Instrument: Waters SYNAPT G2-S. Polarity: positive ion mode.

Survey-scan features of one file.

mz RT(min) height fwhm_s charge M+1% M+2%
1098.135 5.85 4.1e4 5 - - -
1036.459 5.85 3.6e4 4 - - -
933.366 5.85 3.6e4 5 - - -
1165.892 5.85 3.5e4 4 1 42 -
982.016 5.85 3.5e4 5 - - -
933.064 5.85 3.4e4 5 - - -
933.416 5.85 3.0e4 5 - - -
1098.196 5.85 2.8e4 5 - - -
982.596 5.85 2.8e4 5 - - -
981.963 5.85 2.7e4 4 - - -
1097.312 5.85 2.5e4 4 1 48 -
982.648 5.85 2.2e4 5 - - -
1036.404 5.85 2.1e4 6 - - -
1099.958 5.85 2.0e4 8 - - -
1166.829 5.85 1.9e4 13 - - -
933.467 5.85 1.9e4 5 - - -
888.824 5.85 1.8e4 5 - - -
1100.074 5.85 1.7e4 8 - - -
888.776 5.85 1.6e4 5 - - -
1038.901 5.85 1.6e4 8 - - -
933.517 5.85 1.6e4 6 - - -
888.872 5.85 1.5e4 4 - - -
1038.792 5.85 1.5e4 8 - - -
981.909 5.85 1.3e4 4 - - -
888.728 5.85 1.3e4 5 - - -
1168.452 5.85 1.3e4 8 - - -
1097.247 5.85 1.2e4 5 - - -
932.914 5.85 1.1e4 4 - - -
984.277 5.85 1.1e4 7 - - -
889.014 5.85 1.1e4 4 - - -
984.329 5.85 1.0e4 10 - - -
1035.734 5.85 1.0e4 6 - - -
933.614 5.85 9.5e3 7 - - -
1165.142 5.85 9.4e3 9 - - -
1036.017 5.85 8.8e3 11 - - -
984.437 5.87 1.5e4 6 - - -
984.383 5.87 1.1e4 7 - - -
984.226 5.87 1.1e4 8 - - -
984.167 5.87 1.0e4 11 - - -
933.564 5.87 1.0e4 8 - - -
1101.487 5.88 1.5e5 11 1 3 -
1040.237 5.88 1.4e5 11 - - -
1101.546 5.88 1.3e5 11 - - -
1040.181 5.88 1.3e5 10 1 5 -
1101.369 5.88 1.2e5 8 - - -
1170.077 5.88 1.2e5 11 - - -
1101.428 5.88 1.2e5 11 - - -
1170.266 5.88 1.2e5 11 - - -
1101.310 5.88 9.8e4 11 - - -
985.645 5.88 9.5e4 10 - - -
1101.190 5.88 9.3e4 11 - - -
1101.252 5.88 8.3e4 10 - - -
985.595 5.88 7.7e4 9 - - -
985.542 5.88 7.7e4 7 - - -
985.699 5.88 7.1e4 9 - - -
985.489 5.88 6.7e4 7 - - -
985.436 5.88 6.1e4 11 - - -
1101.135 5.88 4.9e4 9 - - -
1040.015 5.88 4.6e4 7 2 182 -
936.366 5.88 4.4e4 7 - - -
985.384 5.88 4.2e4 7 - - -
936.315 5.88 4.2e4 7 - - -
1169.893 5.88 4.1e4 9 - - -
936.416 5.88 4.0e4 9 - - -
936.465 5.88 4.0e4 9 - - -
936.266 5.88 3.9e4 7 - - -
985.331 5.88 3.0e4 7 - - -
891.776 5.88 2.0e4 9 - - -
891.823 5.88 2.0e4 7 - - -
1100.132 5.88 1.9e4 8 - - -
891.872 5.88 1.8e4 9 - - -
891.729 5.88 1.6e4 9 - - -
935.366 5.88 1.3e4 5 2 145 -
1038.400 5.88 9.9e3 4 3 119 -
935.315 5.88 9.6e3 9 - - -
1039.404 5.90 8.5e4 9 - - -
1100.427 5.90 7.6e4 9 - - -
1039.294 5.90 7.4e4 10 3 102 -
985.752 5.90 7.0e4 9 - - -
1169.141 5.90 5.8e4 9 - - -
1039.237 5.90 5.4e4 15 3 184 -
984.962 5.90 5.3e4 9 1 86 -
984.592 5.90 5.0e4 10 - - -
1169.080 5.90 5.0e4 12 2 94 -
1101.014 5.90 4.4e4 11 1 81 -
984.699 5.90 4.3e4 9 - - -
984.645 5.90 4.2e4 10 - - -
1039.125 5.90 4.0e4 12 3 225 -
1100.955 5.90 3.6e4 9 - - -
1100.250 5.90 3.3e4 12 - - -
1039.180 5.90 3.3e4 13 2 172 -
1168.953 5.90 3.1e4 10 2 213 -
935.714 5.90 3.1e4 9 2 96 -
1169.701 5.90 3.0e4 9 - - -
935.613 5.90 2.8e4 9 2 68 -
935.564 5.90 2.4e4 9 2 59 -
984.541 5.90 2.1e4 8 - - -
935.414 5.90 1.5e4 9 2 104 -
936.015 5.90 1.3e4 6 - - -
1040.575 5.92 1.2e5 12 - - -
